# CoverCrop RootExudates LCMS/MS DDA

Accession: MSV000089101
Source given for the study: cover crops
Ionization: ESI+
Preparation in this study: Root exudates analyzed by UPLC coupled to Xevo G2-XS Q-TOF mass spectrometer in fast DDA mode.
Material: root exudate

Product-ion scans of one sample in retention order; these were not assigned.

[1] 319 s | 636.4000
mass:
133.0880,177.1116,619.3864,275.1928,231.1678,636.3910,620.3959,90.0697,605.7369,619.4084,143.1111,99.0797,336.1491,184.0806,545.7228,155.0960,425.2814,618.3820
I(rel):
100,68,57,43,41,30,29,28,27,25,24,23,20,20,20,17,17,17

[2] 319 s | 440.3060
mass:
114.0893,268.2177,114.0974,130.0570,130.0473,277.2126,322.2508,220.1879,165.1349,147.0764,266.2110,100.1140,422.3440,243.0999,209.1671,210.1607,213.1950,129.0701
I(rel):
100,96,94,89,87,63,61,53,48,43,33,32,32,32,31,30,29,28

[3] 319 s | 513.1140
mass:
247.0639,322.1622,135.0934,252.9758,387.1761,495.2877,289.0695,173.1683,256.1197,256.1950,335.2780,256.2107,279.1374,212.1267,246.0493,324.6710,160.0718,247.0453
I(rel):
100,31,27,26,22,22,22,19,19,19,19,18,17,17,17,16,16,15

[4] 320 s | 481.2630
mass:
464.2635,463.2776,363.1879,334.2348,169.0589,353.2311,335.2355,445.2664,335.2148,465.2649,151.0479,152.0315,436.2683,364.1955,464.2944,446.2663,446.2474,316.2265
I(rel):
100,79,56,53,28,23,17,17,17,16,15,13,10,8,7,7,6,6

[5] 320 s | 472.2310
mass:
472.2549
I(rel):
100

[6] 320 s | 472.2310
mass:
463.3553
I(rel):
100

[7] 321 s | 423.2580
mass:
130.0505,129.0664,147.0778,277.2179,84.0450,151.1139,93.0705,102.0545,259.2090,179.1459,84.0502,278.2179,163.1131,161.1313,165.1287,170.1219,83.0654,241.1945
I(rel):
100,55,49,38,24,10,10,10,9,8,8,8,6,6,6,5,5,5

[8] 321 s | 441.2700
mass:
130.0505,129.0668,277.2155,147.0772,84.0454,165.1279,147.1152,278.2242,113.0969,102.0555,133.1002,131.0532,294.2491,259.2049,130.0707,365.1494,83.0599,121.1047
I(rel):
100,60,46,37,19,14,9,8,8,7,7,6,6,5,4,4,4,4

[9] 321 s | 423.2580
mass:
130.0502,147.0778,129.0654,277.2170,84.0443,84.0503,151.1129,165.1289,163.1116,129.0739,147.1169,83.0640,101.0721,133.1023,107.0905,294.2474,179.1445,278.2186
I(rel):
100,37,36,36,14,9,9,8,8,8,7,7,7,7,6,6,6,6

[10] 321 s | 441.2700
mass:
130.0505,129.0673,277.2200,147.0773,165.1305,84.0459,102.0570,147.1173,277.2083,365.1494,107.0873,131.0499,259.2093,113.1007,114.0875,294.2435,105.0720,83.0605
I(rel):
100,63,55,43,21,19,13,13,13,10,8,8,8,8,7,7,7,7

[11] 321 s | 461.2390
mass:
136.0683,417.2131,136.0574,211.1320,144.0795,114.0973,271.1148,456.0128,312.1371,375.2057,110.0659,396.2048,249.1449,382.1200,211.1488,89.0605,357.1856,146.0551
I(rel):
100,53,46,35,32,22,22,18,18,17,17,17,17,16,15,14,14,14

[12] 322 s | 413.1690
mass:
251.1252,349.1979,350.2038,252.1294,331.1861,398.1761,313.1825,195.1020,291.1950,313.1702
I(rel):
100,58,8,8,3,2,1,1,1,1

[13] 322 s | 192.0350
mass:
117.0572,104.0491,116.0495,89.0384,90.0462,132.0450,105.0563,144.0449,118.0618,133.0519,91.0548,115.0428,143.0379,103.0423,159.0319,77.0385,131.0388
I(rel):
100,46,36,24,17,17,14,8,8,7,7,6,5,5,4,4,2

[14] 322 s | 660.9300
mass:
660.9444,660.4471,661.3471,661.3775
I(rel):
100,1,1,1

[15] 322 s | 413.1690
mass:
251.1251,349.1984,350.2002,252.1275,331.1899,252.1373,313.1804
I(rel):
100,54,6,6,3,3,2

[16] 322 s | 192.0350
mass:
117.0572,104.0497,116.0495,89.0388,132.0445,90.0463,105.0567,91.0538,144.0437,133.0524,143.0361,118.0613,77.0391,103.0422,115.0428,159.0294,131.0373,159.0398
I(rel):
100,53,36,27,20,18,16,9,8,7,7,7,7,6,5,2,2,2

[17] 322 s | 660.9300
mass:
660.9429,661.3485,661.3881,661.3237,660.4398,661.2800
I(rel):
100,1,1,1,1,1

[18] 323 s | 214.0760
mass:
100.0401,184.1113,185.1191,171.1032,72.0451,69.0691,171.1130,82.0299,186.1232,157.0906,73.0686,199.1398,69.0741,169.0723,214.0759,101.0429,145.0710,130.0755
I(rel):
100,58,31,17,16,13,7,6,5,5,4,4,4,3,3,3,3,2

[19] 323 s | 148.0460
mass:
117.0569,104.0499,90.0470,89.0382,91.0541,105.0551,89.0441,77.0407,133.0505,116.0475,132.0499,116.0559,118.0570,105.0677,118.0646,132.0392,103.0561
I(rel):
100,70,44,32,28,12,10,4,4,3,3,3,2,1,1,1,1

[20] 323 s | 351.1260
mass:
100.0393,168.1019,202.0491,174.0543,214.1077,203.0556,169.1076,69.0715,126.0566,101.0405,115.0720,174.0632,220.0643,169.1002,169.1149,115.0792
I(rel):
100,64,53,11,8,4,4,3,3,3,3,2,2,2,1,1

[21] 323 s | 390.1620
mass:
180.0652,209.0451,162.0554,226.0716,208.0607,147.1174,191.0352,123.1177,81.0695,105.0710,95.0854,326.1732,121.1020,119.0846,163.1116,149.0242,79.0533,165.1293
I(rel):
100,57,33,29,25,24,23,18,13,12,11,9,9,6,6,5,4,4

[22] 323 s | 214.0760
mass:
100.0399,184.1134,171.1066,185.1159,72.0451,185.1258,69.0707,199.1351,169.0748,86.0961,126.0559,157.0894,127.0561,157.0981,186.1297,186.1188,173.0975,214.0793
I(rel):
100,56,25,22,21,18,14,5,5,4,4,4,3,3,3,3,3,2

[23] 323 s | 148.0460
mass:
117.0574,104.0499,90.0470,89.0390,91.0545,105.0584,116.0499,133.0521,77.0421,132.0459,118.0639,78.0472,103.0550,77.0362,132.0388,92.0571,132.0532,65.0401
I(rel):
100,66,44,38,29,17,5,4,4,3,3,3,2,2,1,1,1,1

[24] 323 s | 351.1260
mass:
100.0394,168.1024,202.0499,174.0551,214.1081,126.0554,101.0420,115.0739,169.1072,203.0553,72.0448,69.0698,112.0407,203.0467,215.1172,220.0648,132.0431,169.0995
I(rel):
100,70,61,12,9,4,3,3,3,3,3,3,2,2,2,2,1,1

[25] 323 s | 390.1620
mass:
180.0656,209.0454,162.0555,226.0700,208.0595,123.1175,191.0331,147.1177,81.0708,105.0717,119.0868,121.1023,326.1755,95.0855,163.0396,107.0872,149.0262,163.1118
I(rel):
100,51,36,28,21,21,19,17,17,12,9,8,8,7,7,5,5,5

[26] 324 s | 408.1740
mass:
180.0652,209.0449,226.0711,162.0554,208.0607,147.1179,191.0333,123.1171,105.0696,81.0701,326.1756,121.1025,163.0390,165.1279,107.0858,95.0863,181.0683,210.0493
I(rel):
100,60,43,31,23,21,16,13,13,10,8,7,6,5,5,5,4,4

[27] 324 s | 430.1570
mass:
412.1739,248.0544,114.0942,223.1333,275.0353,137.9896,301.1298,413.1848,413.1672,386.1954,115.0932,194.0646,249.0593,160.0797,274.0494,180.0774,204.1356,202.0998
I(rel):
100,99,44,44,20,15,13,11,8,7,6,6,6,5,5,5,5,5

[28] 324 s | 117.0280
mass:
89.0385,90.0466,91.0532,77.0442,115.0597,115.0538,63.0218
I(rel):
100,35,4,1,1,1,1

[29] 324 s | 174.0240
mass:
115.0417,103.0409,160.0630,143.0365,114.0331,133.0539,103.0476,115.0530,91.0553,143.0430,105.0575,159.0568,119.0847,76.0329,104.0247,159.0291,131.0367,114.0406
I(rel):
100,90,71,39,26,26,24,23,22,17,14,14,14,14,12,11,11,11

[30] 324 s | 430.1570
mass:
412.1731,248.0524,114.0902,223.1309,114.0994,223.1441,384.1954,204.1368,413.1801,228.1605,202.0468,224.1326,248.0736,137.9900,249.0526,173.1400,229.1645,77.0436
I(rel):
100,98,47,46,36,31,18,17,16,16,14,12,10,10,9,9,8,8
